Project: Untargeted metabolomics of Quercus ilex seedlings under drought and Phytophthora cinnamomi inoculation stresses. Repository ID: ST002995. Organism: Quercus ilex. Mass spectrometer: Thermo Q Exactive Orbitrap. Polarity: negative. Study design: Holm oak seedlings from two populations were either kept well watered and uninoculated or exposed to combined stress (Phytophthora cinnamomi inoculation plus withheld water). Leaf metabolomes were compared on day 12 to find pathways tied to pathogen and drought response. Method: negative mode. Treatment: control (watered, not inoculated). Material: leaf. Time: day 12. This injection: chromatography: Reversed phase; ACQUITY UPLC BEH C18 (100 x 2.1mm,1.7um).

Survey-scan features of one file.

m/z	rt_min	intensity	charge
335.077	3.87	9.4e7	1
137.024	3.87	1.9e7	1
577.134	3.87	1.2e7	1
151.040	3.87	8.0e6	1
116.928	3.88	1.6e7	-
287.056	3.88	1.6e7	1
627.171	3.89	1.9e7	1
337.093	3.89	8.8e7	1
357.059	3.89	1.8e7	1
96.969	3.91	2.4e7	-
561.140	3.95	1.3e7	1
593.130	3.98	9.6e6	1
576.127	4.00	8.2e6	2
96.969	4.01	3.1e7	-
577.135	4.06	3.0e7	1
401.109	4.06	1.0e7	1
323.134	4.07	1.9e7	1
483.114	4.08	1.6e7	1
96.970	4.11	2.8e7	-
188.035	4.12	1.7e7	1
865.198	4.12	1.3e7	1
96.970	4.14	2.9e7	-
369.082	4.16	2.4e7	1
453.104	4.19	1.9e7	1
395.192	4.20	9.2e7	1
729.146	4.21	2.6e7	1
451.218	4.23	1.2e7	1
443.192	4.24	1.4e7	1
437.109	4.28	2.4e7	1
96.970	4.29	3.1e7	-
96.969	4.30	3.2e7	-
291.015	4.31	1.3e7	1
401.088	4.31	1.3e7	1
527.064	4.34	1.7e7	2
369.082	4.37	1.2e7	1
96.969	4.38	3.3e7	-
577.135	4.41	9.6e7	1
425.166	4.41	1.7e7	1
675.111	4.41	9.0e6	1
346.114	4.42	1.5e7	1
401.088	4.44	5.5e7	1
305.070	4.45	7.0e7	1
161.082	4.45	3.4e7	1
371.135	4.46	5.2e7	1
293.124	4.47	2.7e7	1
531.192	4.49	1.0e7	1
96.969	4.50	3.2e7	-
385.114	4.50	2.1e7	1
289.072	4.51	3.7e7	1
96.970	4.51	2.9e7	-
437.109	4.53	1.5e7	1
449.203	4.55	1.1e7	1
395.192	4.55	8.5e6	1
451.218	4.55	2.0e7	1
469.005	4.56	2.1e7	1
293.124	4.56	2.0e7	1
449.109	4.58	3.6e7	1
397.135	4.58	1.1e7	1
501.182	4.60	2.1e7	1
425.166	4.60	1.6e7	1
519.205	4.62	4.2e7	1
503.190	4.62	2.1e7	1
451.218	4.63	2.7e8	1
441.189	4.63	1.6e7	1
323.134	4.64	3.4e7	1
91.004	4.64	8.8e6	-
179.071	4.65	2.3e7	1
543.192	4.65	8.6e6	1
261.134	4.67	8.8e6	1
96.970	4.68	3.3e7	-
523.145	4.69	1.1e7	1
513.172	4.70	9.5e6	1
447.151	4.72	1.2e7	1
417.140	4.73	9.1e6	1
327.108	4.76	9.0e7	1
431.192	4.78	1.1e7	1
397.135	4.78	1.0e7	1
515.197	4.78	9.8e6	1
116.928	4.81	8.5e6	-
96.969	4.81	3.3e7	-
131.071	4.84	3.9e7	1
96.970	4.88	3.1e7	-
181.087	4.88	2.0e7	1
499.180	4.90	3.8e7	1
493.192	4.91	8.7e6	1
631.093	4.92	1.5e7	1
463.052	4.93	4.3e7	1
391.103	4.93	1.3e7	1
261.134	4.93	1.0e7	1
483.163	4.94	1.6e7	1
116.928	4.94	1.0e7	-
431.192	4.94	1.8e8	1
421.163	4.94	1.3e7	1
96.970	4.95	2.7e7	-
116.928	4.96	1.0e7	-
163.040	4.97	2.6e7	1
366.119	4.97	8.2e6	1
515.198	5.01	3.0e7	1
441.082	5.01	1.7e7	1
463.052	5.02	1.3e7	1
371.098	5.03	4.1e7	1
431.192	5.06	1.1e8	1
499.180	5.06	2.8e7	1
483.164	5.06	8.7e6	1
225.113	5.08	1.1e7	1
435.130	5.11	5.6e7	1
503.117	5.11	1.6e7	1
385.114	5.11	1.4e7	1
116.928	5.12	1.1e7	-
435.223	5.13	8.4e6	1
96.969	5.16	3.1e7	-
303.051	5.16	9.2e6	1
112.985	5.16	3.4e8	1
165.056	5.16	9.7e6	1
363.120	5.17	8.8e6	1
377.182	5.17	4.0e7	1
513.172	5.19	1.0e7	1
163.040	5.20	8.8e6	1
116.928	5.21	1.1e7	-
175.025	5.23	9.2e6	1
387.091	5.24	1.3e7	1
479.083	5.26	3.5e7	1
537.197	5.27	1.3e7	1
477.140	5.28	9.2e6	1
96.969	5.29	3.1e7	-
113.989	5.29	8.2e6	-
269.139	5.31	1.1e8	1
787.266	5.31	9.1e6	1
167.035	5.31	8.6e7	1
431.192	5.31	7.1e7	1
485.187	5.31	1.7e7	1
116.928	5.31	1.6e7	-
499.180	5.31	1.6e7	1
461.166	5.31	8.3e6	1
113.989	5.32	9.1e6	-
281.028	5.33	1.3e7	1
85.066	5.34	1.0e7	1
189.077	5.35	2.3e7	1
257.064	5.35	1.1e7	1
113.061	5.35	9.8e6	1
385.114	5.36	2.2e7	1
377.181	5.36	8.4e6	1
375.166	5.37	3.2e7	1
597.219	5.40	3.8e7	1
551.212	5.40	1.5e7	1
439.182	5.41	1.8e7	1
615.100	5.43	1.2e8	1
729.091	5.43	1.2e7	1
565.229	5.43	6.0e7	1
611.234	5.43	2.2e7	1
509.223	5.45	2.5e7	1
577.211	5.45	1.2e7	1
375.166	5.45	9.9e6	1
248.960	5.48	2.2e7	1
377.181	5.48	1.7e7	1
96.969	5.49	3.0e7	-
433.041	5.52	8.3e7	1
391.161	5.55	2.4e7	1
503.140	5.55	1.4e7	1
497.334	5.55	8.8e6	1
431.192	5.55	8.1e6	1
377.182	5.57	1.4e8	1
525.218	5.57	9.1e6	1
445.169	5.58	4.0e7	1
537.218	5.60	8.2e6	1
439.182	5.61	2.8e7	1
96.969	5.62	2.8e7	-
269.139	5.62	2.1e7	1
116.928	5.62	1.4e7	-
113.989	5.62	8.0e6	-
248.960	5.65	3.4e7	1
551.213	5.69	1.7e7	1
441.176	5.69	1.4e7	1
365.181	5.70	8.8e6	1
447.057	5.72	1.5e7	1
287.056	5.72	1.4e7	1
599.104	5.73	9.3e6	1
463.088	5.76	8.3e7	1
583.260	5.76	1.4e7	1
577.081	5.76	8.7e6	1
300.999	5.77	4.7e7	1
377.181	5.77	8.8e6	1
537.197	5.80	1.0e7	1
539.213	5.82	8.9e6	1
493.099	5.82	1.1e7	1
553.250	5.83	2.2e7	1
433.208	5.83	1.0e7	1
579.208	5.86	3.4e7	1
625.213	5.86	1.2e7	1
455.177	5.86	9.8e6	1
345.155	5.87	1.5e7	1
467.167	5.87	1.1e7	1
405.176	5.87	9.1e6	1
355.148	5.88	1.0e7	1
571.218	5.88	8.2e6	1
545.179	5.89	9.9e6	1
509.203	5.90	1.3e8	1
623.195	5.90	3.5e7	1
567.265	5.90	9.9e6	1
577.190	5.90	9.0e6	1
599.104	5.92	5.3e7	1
433.077	5.92	1.9e7	1
449.203	5.93	5.7e7	1
96.969	5.94	2.4e7	-
96.969	5.97	2.8e7	-
405.176	5.98	8.4e6	1
377.181	5.99	1.2e7	1
449.203	6.02	5.3e7	1
503.140	6.03	1.0e7	1
501.195	6.03	1.1e7	1
433.208	6.04	3.5e7	1
523.218	6.05	2.4e7	1
610.418	6.06	3.5e7	1
567.265	6.06	2.1e7	1
629.115	6.06	6.6e7	1
743.107	6.06	1.5e7	1
549.122	6.10	2.0e7	1
481.135	6.10	1.8e7	1
435.129	6.11	3.7e7	1
503.117	6.11	3.3e7	1
377.181	6.11	2.4e7	1
541.134	6.11	1.0e7	1
389.124	6.12	6.9e7	1
569.223	6.12	8.1e6	1
419.228	6.13	8.1e6	1
415.197	6.15	5.3e8	1
483.185	6.15	1.2e8	1
405.168	6.15	2.1e7	1
467.168	6.15	2.0e7	1
116.928	6.15	1.8e7	-
113.989	6.15	8.8e6	-
174.956	6.15	8.4e6	-
551.213	6.16	5.2e7	1
447.093	6.17	5.2e7	1
539.213	6.18	4.7e7	1
537.255	6.22	1.9e7	1
477.104	6.24	4.8e7	1
433.208	6.24	1.8e7	1
501.195	6.24	8.6e6	1
507.114	6.24	2.0e7	1
96.969	6.25	2.5e7	-
113.989	6.29	8.1e6	-
96.969	6.30	2.7e7	-
415.197	6.30	6.4e7	1
483.185	6.30	2.8e7	1
96.969	6.33	2.6e7	-
183.102	6.35	1.8e7	1
113.989	6.36	8.3e6	-
197.082	6.38	2.6e7	1
96.969	6.39	2.7e7	-
539.213	6.39	1.8e7	1
187.097	6.40	1.0e7	1
431.192	6.42	1.9e7	1
499.179	6.42	1.6e7	1
509.223	6.43	2.1e7	1
377.181	6.43	2.3e7	1
445.169	6.44	1.0e7	1
713.473	6.46	1.6e7	1
723.504	6.46	2.3e8	1
791.490	6.46	2.9e7	1
775.473	6.46	1.0e7	1
287.150	6.49	2.8e7	1
96.969	6.50	2.3e7	-
489.104	6.50	1.4e7	1
421.280	6.54	1.0e7	1
96.969	6.54	2.7e7	-
487.145	6.56	2.0e7	1
507.244	6.58	1.6e7	1
227.071	6.59	1.6e7	1
113.989	6.60	8.5e6	-
96.969	6.61	2.6e7	-
489.103	6.61	1.0e7	1
113.989	6.62	8.1e6	-
96.969	6.62	2.6e7	-
497.166	6.63	1.2e7	1
199.097	6.65	1.1e7	1
577.286	6.69	1.8e7	1
113.989	6.69	8.8e6	-
517.192	6.71	3.9e7	1
585.180	6.71	8.2e6	1
836.588	6.74	1.6e8	1
377.181	6.74	1.8e7	1
445.169	6.74	1.6e7	1
904.574	6.74	1.4e7	1
505.193	6.79	4.0e7	1
96.969	6.79	2.4e7	-
113.989	6.79	8.3e6	-
377.182	6.82	6.8e7	1
445.169	6.82	2.1e7	1
113.989	6.87	8.6e6	-
445.244	6.89	1.7e7	1
507.208	6.96	1.4e7	1
491.283	6.97	1.0e7	1
949.670	6.97	3.1e7	1
521.202	6.99	1.9e7	1
567.207	6.99	1.2e7	1
519.208	7.01	1.6e7	1
569.260	7.02	1.9e7	1
491.192	7.04	1.3e7	1
267.124	7.05	1.6e7	1
445.244	7.06	1.5e7	1
477.197	7.07	2.4e7	1
659.270	7.12	8.5e6	1
543.208	7.13	9.6e6	1
491.213	7.15	1.4e7	1
535.202	7.16	8.8e6	1
113.989	7.18	8.6e6	-
100.933	7.19	1.1e7	-
493.229	7.23	7.3e7	1
561.216	7.23	1.6e7	1
174.956	7.23	8.9e6	-
113.989	7.26	8.6e6	-
174.956	7.27	8.9e6	-
595.276	7.30	3.2e7	1
507.208	7.31	1.1e8	1
575.195	7.31	2.0e7	1
113.989	7.34	8.8e6	-
491.213	7.35	2.7e7	1
507.208	7.39	6.6e7	1
575.195	7.39	1.6e7	1
493.229	7.40	2.1e8	1
561.216	7.40	7.1e7	1
447.222	7.40	1.5e7	1
545.200	7.40	8.9e6	1
269.139	7.42	9.2e6	1
96.969	7.44	2.1e7	-
185.118	7.44	2.1e7	1
96.969	7.52	2.4e7	-
635.140	7.53	1.4e7	1
96.969	7.55	2.3e7	-
130.944	7.62	8.6e6	-
113.989	7.62	9.0e6	-
96.969	7.63	2.4e7	-
569.223	7.65	8.2e6	1
493.229	7.70	9.5e6	1
96.969	7.71	2.4e7	-
130.944	7.71	9.0e6	1
113.989	7.71	9.2e6	-
130.944	7.74	9.4e6	-
361.186	7.74	8.1e6	1
445.244	7.75	1.7e7	1
113.989	7.76	8.9e6	-
659.270	7.77	1.7e7	1
130.944	7.78	8.7e6	-
559.275	7.81	9.8e6	1
96.969	7.81	2.4e7	-
113.989	7.81	9.1e6	-
130.944	7.83	9.6e6	-
96.969	7.85	2.4e7	-
100.933	7.85	1.6e7	-
130.944	7.85	9.9e6	-
96.969	7.90	2.3e7	-
445.244	7.90	1.4e7	1
407.301	7.92	1.4e7	1
113.989	7.95	9.3e6	-
451.197	7.95	8.3e6	1
227.129	7.99	2.7e7	1
96.969	8.01	2.4e7	-
242.176	8.02	1.9e7	1
130.944	8.02	1.0e7	-
100.933	8.03	1.7e7	-
113.989	8.07	9.7e6	-
695.400	8.08	1.2e7	1
113.989	8.12	9.1e6	-
445.244	8.13	1.0e7	1
130.944	8.14	1.0e7	-
96.969	8.15	2.4e7	-
781.177	8.19	8.9e6	1
113.989	8.23	8.9e6	-
96.969	8.25	2.3e7	-
130.944	8.26	1.1e7	1
96.969	8.28	2.4e7	-
96.969	8.31	2.3e7	-
695.401	8.33	3.3e7	1
763.388	8.33	1.1e7	1
113.989	8.34	9.6e6	-
130.944	8.39	1.1e7	-
130.944	8.44	1.2e7	-
113.989	8.44	9.4e6	-
96.969	8.46	2.4e7	-
130.944	8.48	1.2e7	-
577.286	8.48	9.0e6	1
100.933	8.52	2.1e7	-
130.944	8.52	1.2e7	-
113.989	8.53	9.8e6	-
130.944	8.55	1.1e7	-
823.187	8.57	1.7e7	1
96.969	8.58	2.3e7	-
180.973	8.58	9.9e6	-
113.989	8.60	9.3e6	-
100.933	8.61	2.0e7	-
130.944	8.66	1.3e7	-
96.969	8.67	2.3e7	-
113.989	8.70	1.0e7	-
823.187	8.73	1.5e7	1
577.286	8.73	9.9e6	1
113.989	8.75	9.7e6	-
130.944	8.79	1.3e7	-
130.944	8.85	1.6e7	-
96.969	8.85	2.3e7	-
